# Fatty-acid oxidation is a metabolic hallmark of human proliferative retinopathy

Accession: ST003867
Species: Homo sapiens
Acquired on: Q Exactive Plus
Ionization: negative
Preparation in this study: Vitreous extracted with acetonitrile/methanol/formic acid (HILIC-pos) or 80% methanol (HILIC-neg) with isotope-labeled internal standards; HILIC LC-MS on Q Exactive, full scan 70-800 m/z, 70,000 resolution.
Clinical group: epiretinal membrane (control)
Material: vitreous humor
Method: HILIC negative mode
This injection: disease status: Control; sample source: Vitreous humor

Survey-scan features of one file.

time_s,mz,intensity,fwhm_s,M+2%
850,132.996,2.9e5,48,-
850,212.086,2.6e5,19,-
850,212.085,2.5e5,28,-
850,492.286,2.3e5,37,-
850,494.302,4.1e5,61,-
851,105.019,5.8e5,20,-
851,212.065,2.7e5,46,-
852,175.036,2.2e5,6,-
853,89.024,1.8e6,3,-
853,485.313,8.3e5,43,-
853,96.978,4.0e5,91,-
853,537.344,3.6e5,51,-
853,310.036,3.5e5,37,-
853,390.255,2.7e5,34,-
853,554.372,2.6e5,32,-
853,364.239,2.3e5,39,-
853,434.300,2.2e5,38,-
853,691.388,2.1e5,35,-
853,214.082,1.8e5,22,-
853,416.271,1.7e5,20,-
853,172.950,4.4e5,7,-
853,315.255,4.3e5,10,-
854,581.371,1.5e5,7,-
854,435.276,1.5e5,13,-
854,459.313,1.4e5,4,-
854,108.996,1.1e6,3,-
855,486.316,2.2e5,32,-
855,117.001,1.6e5,40,-
855,307.098,8.0e5,14,-
855,172.951,4.6e5,9,-
855,212.067,2.6e5,11,-
856,108.996,1.2e6,4,-
856,210.974,1.5e5,3,-
857,194.979,2.0e5,52,-
857,95.980,5.3e5,4,-
857,599.382,2.4e5,28,-
857,493.318,2.3e5,35,-
857,175.036,2.3e5,7,-
857,308.101,1.9e5,9,-
858,89.024,1.9e6,3,-
